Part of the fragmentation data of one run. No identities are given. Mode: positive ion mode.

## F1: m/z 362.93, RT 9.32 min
m/z|intensité
90.98|0.32
150.12|0.30
158.97|1.00
159.01|0.07
184.08|0.76
226.95|0.45
264.92|0.29
265.27|0.20
275.17|0.17
300.88|0.29
305.19|0.32
344.24|0.25
347.18|0.37
363.19|0.20
363.25|0.30

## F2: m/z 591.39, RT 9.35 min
m/z|intensité
108.95|0.28
142.94|0.26
158.97|0.23
193.05|0.24
211.06|0.25
260.95|0.23
279.18|0.32
321.14|0.27
375.25|0.23
390.87|0.28
460.82|0.24
479.26|0.26
526.85|0.28
530.38|0.25
531.36|0.22
589.45|0.22
589.48|0.26
591.40|1.00

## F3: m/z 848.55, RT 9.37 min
m/z|intensité
184.08|0.33
274.07|0.20
537.75|0.20
690.29|0.20
721.49|0.76
736.14|0.20
772.53|0.22
780.56|1.00
781.57|0.54
782.57|0.62
783.56|0.22
783.61|0.26
787.57|0.57
791.61|0.29
806.59|0.20
845.63|0.30
848.53|0.23
848.66|0.27

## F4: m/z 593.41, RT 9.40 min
m/z|intensité
104.11|0.21
133.09|0.20
184.08|0.21
193.05|0.25
207.10|0.19
211.06|0.40
214.09|0.22
249.16|0.21
269.50|0.18
340.83|0.19
349.91|0.20
418.23|0.19
422.28|0.29
500.81|0.23
533.39|0.26
591.39|0.63
591.71|0.19
593.41|1.00

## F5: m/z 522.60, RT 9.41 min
m/z|intensité
149.09|0.06
181.12|0.09
184.90|0.06
190.13|0.07
209.12|0.06
228.24|0.08
232.14|0.06
237.11|0.06
250.15|0.11
250.94|0.07
270.32|0.06
296.16|0.08
408.29|0.11
458.36|0.07
480.53|0.08
520.40|0.07
522.60|1.00
522.68|0.09

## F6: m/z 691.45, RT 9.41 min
m/z|intensité
158.97|0.29
184.07|0.28
200.95|0.31
216.93|0.17
225.22|0.19
226.95|0.28
233.09|0.23
251.10|0.35
265.14|0.17
269.11|0.23
308.91|0.15
424.83|0.16
551.53|0.18
632.44|0.17
688.57|0.16
689.49|0.23
689.55|0.22
691.44|1.00

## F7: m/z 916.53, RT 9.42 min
m/z|intensité
226.96|0.34
416.17|0.24
512.95|0.22
527.30|0.28
581.25|0.41
583.35|0.21
611.55|0.22
638.30|0.24
639.42|0.23
676.36|0.33
722.47|0.21
725.59|0.22
733.78|0.21
777.84|0.21
780.56|1.00
781.56|0.62
782.57|0.33
848.64|0.33

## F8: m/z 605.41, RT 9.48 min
m/z|intensité
135.11|0.03
151.07|0.03
152.08|0.04
179.08|0.04
200.95|0.07
225.08|0.12
226.95|0.09
262.92|0.05
363.27|0.03
381.16|0.10
489.36|0.04
493.28|0.14
494.29|0.05
545.39|0.06
546.39|0.05
569.40|0.04
605.33|0.03
605.41|1.00

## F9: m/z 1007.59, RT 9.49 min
m/z|intensité
200.95|0.37
369.34|0.45
376.95|0.54
526.32|0.39
605.40|0.64
714.42|0.36
764.74|0.37
770.21|0.36
780.56|0.63
782.56|0.43
797.79|0.56
805.56|0.48
808.60|0.53
822.51|0.36
873.70|0.36
874.15|0.51
939.60|1.00
942.70|0.41

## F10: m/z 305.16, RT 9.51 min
m/z|intensité
91.05|0.60
92.07|0.40
117.07|0.29
212.24|0.44
213.25|0.73
239.12|0.43
251.40|0.27
261.13|0.31
267.35|0.06
305.16|1.00
305.20|0.47

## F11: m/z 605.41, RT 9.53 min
m/z|intensité
179.07|0.05
197.98|0.03
200.95|0.03
207.06|0.06
225.08|0.17
226.09|0.03
242.86|0.06
281.14|0.04
299.15|0.04
399.13|0.03
433.26|0.05
493.28|0.09
494.29|0.03
545.39|0.22
546.39|0.06
602.45|0.04
603.45|0.06
605.41|1.00

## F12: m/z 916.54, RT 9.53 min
m/z|intensité
226.96|0.15
242.93|0.12
260.18|0.12
265.97|0.13
307.31|0.11
574.07|0.11
638.87|0.12
691.44|0.11
721.48|0.14
738.75|0.11
752.74|0.14
780.56|1.00
781.56|0.50
782.57|0.14
783.55|0.11
846.63|0.17
848.55|0.11
902.75|0.12

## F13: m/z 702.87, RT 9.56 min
m/z|intensité
124.09|0.09
130.09|0.11
151.15|0.10
184.08|1.00
185.08|0.19
226.95|0.74
227.96|0.14
294.94|0.11
299.15|0.10
308.91|0.10
336.94|0.09
337.28|0.09
338.27|0.09
362.93|0.32
388.27|0.09
430.92|0.18
575.52|0.10
653.79|0.10

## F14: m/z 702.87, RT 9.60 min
m/z|intensité
125.00|0.08
184.08|1.00
185.08|0.08
200.95|0.07
226.96|0.63
265.97|0.07
283.09|0.07
308.30|0.07
311.25|0.07
320.16|0.13
337.28|0.07
361.12|0.07
361.20|0.09
362.94|0.11
384.35|0.07
571.35|0.07
633.51|0.08
700.47|0.22

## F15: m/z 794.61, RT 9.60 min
m/z|intensité
146.98|0.30
164.00|0.23
184.07|1.00
185.08|0.19
195.02|0.21
217.11|0.20
363.93|0.16
437.20|0.16
479.34|0.19
591.60|0.19
606.66|0.16
655.44|0.18
733.52|0.18
735.53|0.28
737.55|0.44
780.55|0.47
794.53|0.24
794.62|0.36

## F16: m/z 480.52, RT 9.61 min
m/z|intensité
140.96|0.12
145.02|0.12
200.96|0.08
210.23|0.12
226.95|0.07
230.94|0.15
240.92|0.08
256.27|0.09
277.92|0.08
298.88|0.09
320.85|0.12
415.26|0.07
438.30|0.08
441.30|0.11
477.00|0.07
480.30|0.08
480.52|1.00
480.60|0.09

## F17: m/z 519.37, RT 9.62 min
m/z|intensité
123.04|0.08
244.98|0.06
254.20|0.06
271.63|0.10
295.12|0.06
317.03|0.07
335.25|0.06
407.24|0.34
408.25|0.31
409.25|0.06
415.40|0.05
426.87|0.06
503.57|0.06
517.38|0.11
519.27|0.08
519.30|0.06
519.37|1.00
519.45|0.07

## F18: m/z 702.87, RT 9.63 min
m/z|intensité
90.98|0.07
158.96|0.13
184.08|1.00
185.08|0.11
186.09|0.07
200.95|0.07
226.95|0.62
279.28|0.07
320.15|0.12
362.93|0.10
440.33|0.07
471.39|0.08
563.55|0.09
700.22|0.07
700.48|0.57
700.65|0.08
700.70|0.08
703.10|0.07

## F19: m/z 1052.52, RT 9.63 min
m/z|intensité
226.95|0.16
283.11|0.17
362.92|0.19
487.96|0.18
519.37|0.16
665.90|0.17
692.81|0.21
702.86|0.18
725.57|0.16
734.87|0.17
780.57|1.00
781.57|0.64
781.73|0.21
782.57|0.16
783.58|0.17
836.71|0.18
848.55|0.46
849.55|0.21

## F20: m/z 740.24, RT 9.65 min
m/z|intensité
184.08|0.16
185.99|0.17
226.95|0.44
320.12|0.17
375.22|0.20
395.22|0.17
420.82|0.17
568.28|0.20
576.53|0.19
601.52|0.17
603.54|0.34
683.46|0.21
694.82|0.17
699.22|1.00
700.22|0.50
701.22|0.48
717.26|0.17
738.56|0.26

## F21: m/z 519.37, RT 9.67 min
m/z|intensité
107.97|0.04
135.00|0.04
184.07|0.05
197.08|0.04
200.96|0.05
247.11|0.04
288.09|0.04
295.11|0.04
331.15|0.04
338.28|0.04
385.17|0.04
407.24|0.36
408.26|0.10
409.26|0.04
466.31|0.04
519.25|0.04
519.29|0.04
519.37|1.00

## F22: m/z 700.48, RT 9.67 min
m/z|intensité
135.01|0.09
150.12|0.08
164.02|0.08
184.07|0.60
225.23|0.08
226.95|0.36
227.97|0.10
294.94|0.11
320.16|0.11
339.17|0.07
339.31|0.08
362.93|0.12
390.28|0.08
434.91|0.09
528.34|0.09
667.93|0.08
672.78|0.07
700.49|1.00

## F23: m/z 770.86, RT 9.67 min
m/z|intensité
96.09|0.06
135.01|0.07
164.01|0.17
184.08|1.00
226.95|0.44
258.92|0.06
294.95|0.06
362.93|0.19
364.31|0.06
430.92|0.12
628.57|0.09
709.54|0.07
711.53|0.10
729.51|0.08
730.50|0.07
768.62|0.09
770.54|0.07
770.62|0.07

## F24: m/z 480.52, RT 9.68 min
m/z|intensité
158.97|0.14
162.94|0.12
215.12|0.13
216.94|0.08
228.23|0.10
256.27|0.34
257.13|0.08
268.10|0.09
284.32|0.10
307.15|0.12
312.34|0.10
323.88|0.14
335.18|0.10
441.29|0.12
477.40|0.13
478.55|0.19
480.47|0.10
480.52|1.00

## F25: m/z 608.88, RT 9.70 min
m/z|intensité
90.98|0.25
129.99|0.21
146.98|0.24
200.95|1.00
203.34|0.16
226.96|0.20
265.97|0.21
268.95|0.23
270.98|0.16
271.12|0.23
283.33|0.21
383.11|0.19
395.18|0.16
409.27|0.17
410.94|0.18
545.39|0.16
547.43|0.18
577.37|0.18

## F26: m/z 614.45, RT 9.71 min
m/z|intensité
135.00|0.08
200.95|0.13
204.06|0.10
209.09|0.08
216.93|0.09
226.97|0.10
265.97|0.09
270.99|0.08
372.16|0.10
403.29|0.08
501.32|0.08
502.32|0.16
503.32|0.13
612.41|0.12
612.51|0.08
612.82|0.09
614.45|1.00
614.56|0.08

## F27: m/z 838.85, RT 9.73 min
m/z|intensité
175.03|0.20
184.08|0.23
208.00|0.23
226.95|0.99
362.93|0.71
363.94|0.19
364.94|0.22
430.92|1.00
439.04|0.22
480.38|0.23
496.96|0.19
498.90|0.19
499.92|0.20
654.57|0.32
770.52|0.33
777.58|0.28
835.67|0.33
836.65|0.22

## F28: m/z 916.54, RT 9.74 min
m/z|intensité
256.31|0.13
286.08|0.12
326.05|0.11
362.93|0.14
421.00|0.12
430.92|0.12
709.55|0.14
721.48|0.11
751.49|0.14
780.56|1.00
781.56|0.21
781.69|0.11
782.23|0.13
810.62|0.16
820.79|0.11
848.66|0.14
850.66|0.11
874.69|0.11

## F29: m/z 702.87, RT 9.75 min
m/z|intensité
135.14|0.09
149.13|0.10
158.96|0.14
184.08|0.56
226.95|1.00
294.02|0.12
311.28|0.11
337.28|0.27
362.93|0.09
414.64|0.10
477.27|0.09
519.80|0.09
559.55|0.11
564.55|0.09
573.36|0.10
576.76|0.09
700.00|0.11
702.52|0.10

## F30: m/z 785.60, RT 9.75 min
m/z|intensité
146.98|0.07
184.08|1.00
185.08|0.12
200.95|0.04
226.95|0.07
339.29|0.05
445.28|0.03
536.85|0.04
597.50|0.04
598.50|0.05
599.50|0.04
624.78|0.03
722.47|0.08
723.50|0.07
724.50|0.04
782.58|0.12
783.57|0.07
785.60|0.12

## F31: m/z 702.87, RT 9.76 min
m/z|intensité
132.99|0.10
158.97|0.32
184.07|1.00
207.10|0.09
226.95|0.78
228.96|0.10
240.25|0.10
263.25|0.13
294.95|0.26
311.26|0.10
337.27|0.13
338.28|0.22
339.29|0.21
362.93|0.23
383.19|0.11
430.92|0.19
563.55|0.11
700.47|0.16

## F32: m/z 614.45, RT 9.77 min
m/z|intensité
158.96|0.21
207.15|0.25
226.96|0.21
242.92|0.25
255.23|0.27
267.28|0.22
276.04|0.29
277.97|0.27
298.92|0.30
340.95|0.20
430.85|0.28
502.31|0.38
503.35|0.26
555.37|0.21
611.94|0.27
612.31|0.30
612.42|0.34
614.45|1.00

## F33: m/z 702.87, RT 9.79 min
m/z|intensité
184.07|1.00
226.95|0.31
270.98|0.16
294.94|0.16
312.25|0.14
337.28|0.45
338.28|0.21
339.29|0.21
362.93|0.33
364.26|0.15
430.92|0.67
431.92|0.15
498.91|0.26
553.32|0.12
605.57|0.12
634.43|0.11
700.53|0.15
702.54|0.18

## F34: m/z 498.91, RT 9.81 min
m/z|intensité
90.98|0.12
158.97|0.92
159.97|0.28
162.94|0.11
172.11|0.15
199.13|0.09
226.95|1.00
240.27|0.37
244.26|0.14
245.94|0.10
247.93|0.11
268.96|0.13
298.07|0.10
333.17|0.10
461.34|0.11
496.25|0.11
497.26|0.11
499.30|0.13

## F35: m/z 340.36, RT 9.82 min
m/z|intensité
95.08|0.23
102.09|0.47
102.28|0.05
102.33|0.10
111.12|0.21
116.11|0.39
121.10|0.22
130.12|0.24
135.00|0.46
186.19|0.17
200.22|0.19
226.19|0.17
253.15|0.23
254.87|0.16
324.11|0.23
330.13|0.22
340.36|1.00

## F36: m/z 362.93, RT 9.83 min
m/z|intensité
90.98|0.24
121.10|0.10
125.10|0.09
135.12|0.16
137.09|0.22
158.96|1.00
226.95|0.72
229.32|0.12
231.06|0.13
242.01|0.23
265.19|0.20
282.88|0.26
283.10|0.14
300.89|0.15
318.22|0.23
361.28|0.14
363.11|0.10
363.26|0.24

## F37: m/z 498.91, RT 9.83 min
m/z|intensité
90.98|0.12
150.13|0.13
151.07|0.09
158.97|1.00
160.96|0.09
162.95|0.09
184.07|0.11
219.06|0.10
226.96|0.56
228.96|0.12
230.93|0.08
240.26|0.08
246.91|0.10
255.28|0.11
256.31|0.10
282.32|0.09
457.35|0.11
496.56|0.11

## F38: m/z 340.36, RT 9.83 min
m/z|intensité
97.10|0.20
102.09|0.19
116.11|0.39
128.14|0.21
135.00|0.19
172.17|0.18
200.96|0.09
222.02|0.10
270.27|0.15
284.30|0.17
287.44|0.14
312.33|0.10
340.36|1.00
340.47|0.12

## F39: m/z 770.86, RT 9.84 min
m/z|intensité
120.97|0.19
122.10|0.09
137.06|0.08
158.96|0.09
164.01|0.15
184.08|1.00
185.09|0.12
200.96|0.12
226.95|0.48
227.96|0.09
294.95|0.12
362.93|0.29
364.93|0.12
430.92|0.21
649.69|0.10
731.51|0.10
770.52|0.09
770.62|0.10

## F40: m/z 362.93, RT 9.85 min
m/z|intensité
90.98|0.13
96.05|0.15
121.10|0.17
158.26|0.06
158.97|1.00
226.96|0.27
230.28|0.05
264.17|0.15
283.88|0.09
300.89|0.13
303.19|0.15
305.28|0.18
335.16|0.06
359.32|0.13
361.14|0.13
363.25|0.30

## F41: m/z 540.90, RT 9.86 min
m/z|intensité
129.99|0.23
135.00|0.20
140.15|0.23
150.13|0.19
158.97|0.32
175.04|0.21
197.98|0.25
200.96|1.00
203.06|0.24
226.95|0.20
243.94|0.25
265.97|0.19
282.28|0.18
300.89|0.19
335.20|0.19
492.31|0.17
507.28|0.26
537.62|0.30

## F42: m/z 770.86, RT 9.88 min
m/z|intensité
164.01|0.26
168.99|0.07
184.08|1.00
184.11|0.08
226.95|0.57
339.30|0.07
362.93|0.21
406.35|0.08
416.89|0.07
430.92|0.29
710.54|0.13
711.52|0.09
729.48|0.14
731.51|0.09
754.58|0.08
768.60|0.13
769.31|0.08
770.51|0.21

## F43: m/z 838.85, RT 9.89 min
m/z|intensité
184.07|0.25
200.95|0.25
226.96|0.80
294.94|0.25
362.93|1.00
430.92|0.96
474.36|0.28
498.91|0.38
566.87|0.26
659.80|0.26
681.80|0.25
770.51|0.35
771.51|0.27
776.62|0.30
777.59|0.35
788.65|0.30
835.67|0.31
836.67|0.29

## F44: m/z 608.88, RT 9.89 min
m/z|intensité
135.01|0.18
158.97|0.51
162.05|0.18
162.12|0.21
192.07|0.20
200.95|1.00
226.95|0.25
265.97|0.42
270.98|0.34
282.32|0.15
336.93|0.53
337.85|0.20
343.14|0.15
543.11|0.18
548.42|0.20
565.59|0.19
573.35|0.17
607.37|0.18

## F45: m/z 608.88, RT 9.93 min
m/z|intensité
158.97|0.10
200.96|1.00
226.95|0.12
265.96|0.15
266.99|0.13
268.94|0.10
270.98|0.23
291.27|0.11
336.93|0.18
369.23|0.10
395.25|0.15
404.93|0.10
408.15|0.15
434.88|0.11
606.47|0.10
606.66|0.10
606.92|0.14
609.08|0.12

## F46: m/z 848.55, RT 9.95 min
m/z|intensité
158.97|0.54
184.07|0.48
329.24|0.27
361.13|0.31
369.02|0.29
420.99|0.29
508.95|0.33
570.86|0.27
598.50|0.34
624.86|0.28
722.49|0.52
751.60|0.32
760.80|0.30
780.56|1.00
781.56|0.83
782.57|0.27
783.59|0.33
846.63|0.38

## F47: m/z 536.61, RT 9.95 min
m/z|intensité
129.99|0.09
137.05|0.13
158.96|0.10
195.12|0.13
197.98|0.11
226.95|0.09
230.94|0.13
261.16|0.08
264.27|0.10
265.96|0.08
315.16|0.08
416.91|0.11
428.82|0.07
500.28|0.09
534.83|0.10
536.41|0.09
536.62|1.00
536.72|0.10

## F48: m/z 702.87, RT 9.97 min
m/z|intensité
147.12|0.13
158.97|0.13
184.08|0.67
185.08|0.25
226.95|1.00
227.96|0.12
279.27|0.18
294.94|0.23
306.29|0.09
337.28|0.61
338.28|0.35
339.29|0.27
362.93|0.29
365.27|0.09
430.92|0.12
559.51|0.11
633.45|0.09
702.51|0.09

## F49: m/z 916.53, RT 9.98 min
m/z|intensité
336.94|0.19
446.89|0.19
464.89|0.22
508.89|0.18
514.89|0.20
574.93|0.20
597.51|0.22
670.84|0.18
714.74|0.19
737.54|0.20
780.57|1.00
781.56|0.21
793.73|0.18
803.80|0.23
806.59|0.33
848.56|0.24
914.61|0.18
916.60|0.21

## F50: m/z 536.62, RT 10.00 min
m/z|intensité
129.99|0.22
147.01|0.13
153.09|0.12
158.96|0.23
181.08|0.11
197.97|0.11
211.10|0.14
230.92|0.14
267.98|0.13
310.93|0.14
312.87|0.12
334.22|0.13
344.86|0.17
409.36|0.10
492.55|0.11
520.58|0.15
531.23|0.12
536.62|1.00

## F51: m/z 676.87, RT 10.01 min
m/z|intensité
135.06|0.26
157.99|0.25
158.97|0.28
200.95|1.00
201.96|0.26
216.93|0.28
226.95|0.58
246.95|0.25
265.14|0.23
265.96|0.29
270.98|0.56
336.93|0.51
503.33|0.23
541.36|0.23
584.94|0.24
611.89|0.29
616.82|0.23
652.78|0.28

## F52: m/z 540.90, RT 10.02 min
m/z|intensité
129.99|0.12
135.01|0.20
158.96|0.13
172.08|0.12
200.95|1.00
226.96|0.29
230.93|0.11
270.98|0.15
310.93|0.12
360.32|0.13
432.84|0.11
466.52|0.11
470.22|0.12
471.35|0.12
473.92|0.12
537.61|0.15
538.64|0.30
539.32|0.13

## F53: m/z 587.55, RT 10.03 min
m/z|intensité
158.96|0.16
175.94|0.17
200.95|0.20
227.96|0.20
239.12|0.18
270.99|0.17
336.92|0.17
348.89|0.16
363.19|0.20
431.86|0.14
443.25|0.21
468.95|0.23
580.80|0.21
585.37|0.18
585.51|0.16
587.43|0.18
587.46|0.41
587.56|1.00

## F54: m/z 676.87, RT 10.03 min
m/z|intensité
129.99|0.73
158.97|0.52
200.95|0.83
215.08|0.44
226.95|0.46
268.94|0.49
270.99|0.98
294.94|0.45
311.25|0.50
311.30|0.44
322.86|0.48
336.93|1.00
337.93|0.47
452.30|0.75
458.83|0.49
506.85|0.47
515.83|0.44
673.49|0.48

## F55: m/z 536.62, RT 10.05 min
m/z|intensité
128.95|0.11
129.99|0.10
158.96|0.23
196.01|0.16
197.98|0.15
200.96|0.20
226.95|0.11
248.99|0.09
264.93|0.11
335.12|0.14
340.90|0.09
398.87|0.13
418.29|0.17
466.95|0.17
471.24|0.11
480.87|0.10
536.62|1.00
536.87|0.11

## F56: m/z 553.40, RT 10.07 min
m/z|intensité
150.13|0.22
158.97|0.36
200.95|0.22
216.92|0.25
226.96|0.23
227.96|0.24
263.20|0.23
313.18|0.97
314.19|0.25
315.18|0.35
509.33|0.24
519.87|0.29
550.63|0.69
551.37|0.41
551.43|0.25
551.64|1.00
551.82|0.23
553.39|0.47

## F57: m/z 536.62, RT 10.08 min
m/z|intensité
129.99|0.14
130.99|0.13
158.97|0.13
197.10|0.12
197.98|0.12
221.98|0.12
256.27|0.12
265.97|0.12
270.33|0.11
307.14|0.12
308.90|0.13
351.28|0.13
442.91|0.11
468.27|0.14
477.36|0.12
491.30|0.11
533.35|0.13
536.62|1.00

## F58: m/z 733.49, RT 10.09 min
m/z|intensité
158.97|0.13
179.07|0.12
184.08|0.75
217.09|0.11
226.95|0.14
237.01|0.12
239.06|0.11
279.09|0.19
372.89|0.12
394.89|0.11
430.93|0.11
534.85|0.11
562.35|0.12
673.47|0.15
730.52|0.25
731.55|0.14
733.49|1.00
733.56|0.15

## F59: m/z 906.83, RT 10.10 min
m/z|intensité
135.01|0.31
158.97|0.26
195.11|0.27
226.96|0.56
227.95|0.25
331.99|0.25
343.88|0.32
362.93|0.35
430.92|0.81
434.93|0.28
498.90|1.00
502.88|0.28
566.90|0.42
567.92|0.27
697.76|0.40
730.46|0.24
761.76|0.29
903.77|0.25

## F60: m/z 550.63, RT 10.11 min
m/z|intensité
145.96|0.09
158.97|0.16
180.11|0.10
197.08|0.08
226.95|0.13
230.93|0.10
270.28|0.09
301.26|0.10
313.18|0.09
314.18|0.08
433.22|0.14
492.56|0.11
506.54|0.08
548.39|0.10
548.49|0.10
550.31|0.12
550.57|0.10
550.63|1.00

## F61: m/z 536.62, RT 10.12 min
m/z|intensité
90.98|0.09
129.99|0.09
135.00|0.14
142.94|0.11
189.09|0.14
197.98|0.14
205.12|0.10
240.92|0.10
270.32|0.10
297.30|0.08
330.87|0.10
363.25|0.09
405.80|0.11
474.89|0.10
483.54|0.13
505.08|0.10
536.30|0.11
536.62|1.00

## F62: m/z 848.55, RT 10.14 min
m/z|intensité
184.07|0.32
200.95|0.26
226.95|0.56
326.07|0.29
336.92|0.26
521.39|0.45
524.31|0.26
570.86|0.29
573.84|0.25
624.83|0.32
713.95|0.32
721.51|0.26
722.49|0.26
780.56|1.00
781.56|0.38
782.51|0.32
798.53|0.26
846.62|0.39

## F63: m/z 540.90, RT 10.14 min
m/z|intensité
118.98|0.26
135.00|0.46
140.97|0.17
158.97|0.35
175.08|0.23
200.96|1.00
202.99|0.24
226.95|0.20
241.28|0.19
264.27|0.24
270.98|0.45
283.28|0.17
317.17|0.26
380.88|0.21
399.07|0.21
404.87|0.22
537.62|0.31
538.55|0.22

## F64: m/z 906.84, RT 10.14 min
m/z|intensité
103.01|0.36
135.00|0.34
158.97|0.43
226.95|0.71
258.67|0.28
362.93|1.00
369.19|0.31
430.93|0.72
440.15|0.32
450.38|0.32
498.90|0.78
566.89|0.75
576.84|0.33
724.36|0.31
769.69|0.31
778.55|0.32
779.71|0.34
835.56|0.30

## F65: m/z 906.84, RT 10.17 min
m/z|intensité
226.95|1.00
239.97|0.21
362.93|0.47
363.94|0.23
383.91|0.23
430.92|0.44
498.90|0.62
505.17|0.21
566.90|0.55
630.78|0.23
634.87|0.25
702.88|0.23
716.81|0.23
736.15|0.22
782.25|0.22
785.77|0.23
903.63|0.27
906.51|0.23

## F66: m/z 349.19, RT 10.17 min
m/z|intensité
121.92|0.26
125.00|0.21
151.13|0.24
207.43|0.18
240.06|0.24
262.26|0.24
349.19|1.00

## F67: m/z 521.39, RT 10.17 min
m/z|intensité
97.10|0.95
127.11|0.90
131.17|0.76
156.15|0.94
158.97|0.95
201.96|0.73
226.95|0.70
252.87|0.87
285.16|0.71
300.88|1.00
322.85|0.70
322.88|0.94
338.14|0.89
355.28|0.97
373.20|0.70
519.27|0.67
519.56|0.67
521.42|0.89

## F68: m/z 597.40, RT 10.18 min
m/z|intensité
200.95|0.60
226.95|0.52
237.15|0.29
243.94|0.39
284.91|0.36
294.94|0.31
326.91|0.44
362.94|0.29
376.90|0.36
398.88|0.42
420.87|0.37
436.07|0.46
458.32|0.34
492.58|0.37
561.39|0.46
597.31|0.41
597.40|1.00
597.50|0.36

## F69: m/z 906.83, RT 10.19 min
m/z|intensité
104.11|0.39
174.95|0.33
226.96|0.87
270.98|0.33
282.36|0.36
362.93|0.42
398.87|0.31
430.92|1.00
498.91|0.68
566.90|0.47
566.96|0.37
567.93|0.39
634.90|0.42
656.84|0.32
738.81|0.35
768.60|0.44
770.52|0.58
780.56|0.33

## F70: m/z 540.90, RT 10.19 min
m/z|intensité
130.00|0.17
135.00|0.16
158.97|0.14
162.94|0.14
200.95|1.00
209.08|0.14
211.10|0.15
218.94|0.15
222.89|0.15
237.10|0.16
282.31|0.15
294.95|0.15
301.21|0.13
359.86|0.15
371.21|0.16
461.30|0.16
538.62|0.20
539.37|0.16

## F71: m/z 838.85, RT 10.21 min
m/z|intensité
173.08|0.21
184.07|0.24
219.06|0.19
225.21|0.21
226.96|0.80
294.94|0.71
295.10|0.22
341.30|0.19
362.93|0.97
363.28|0.22
430.92|1.00
437.20|0.21
487.22|0.21
498.91|0.48
590.81|0.24
635.82|0.21
703.46|0.42
704.45|0.20

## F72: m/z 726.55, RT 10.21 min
m/z|intensité
137.13|0.33
146.00|0.33
151.15|0.34
164.01|0.54
298.92|0.32
337.28|0.65
338.28|0.49
339.29|0.74
340.30|0.43
420.90|0.34
546.33|0.44
583.49|0.44
585.53|1.00
666.56|0.37
680.47|0.51
681.49|0.79
685.43|0.41
686.48|0.41

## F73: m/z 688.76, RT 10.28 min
m/z|intensité
184.08|0.32
226.95|1.00
226.97|0.31
260.95|0.29
336.18|0.33
352.91|0.34
377.98|0.32
404.92|0.30
418.94|0.31
420.89|0.41
485.90|0.32
498.91|0.32
597.86|0.33
667.25|0.34
668.28|0.42
668.73|0.30
668.76|0.34
686.44|0.32

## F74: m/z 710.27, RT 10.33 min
m/z|intensité
226.96|0.07
233.08|0.07
265.97|0.07
285.10|0.08
301.05|0.08
381.30|0.07
607.91|0.07
651.23|0.08
653.23|0.09
667.24|1.00
668.25|0.54
668.94|0.07
669.24|0.61
670.25|0.27
671.25|0.16
687.24|0.11
707.43|0.07
710.26|0.07

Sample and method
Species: Homo sapiens
Acquired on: maXis
Material: sputum
Clinical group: cystic fibrosis
Extract: ethyl acetate then methanol
Method: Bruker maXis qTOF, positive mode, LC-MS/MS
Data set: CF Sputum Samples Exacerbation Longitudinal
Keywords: cystic fibrosis, sputum
Accession: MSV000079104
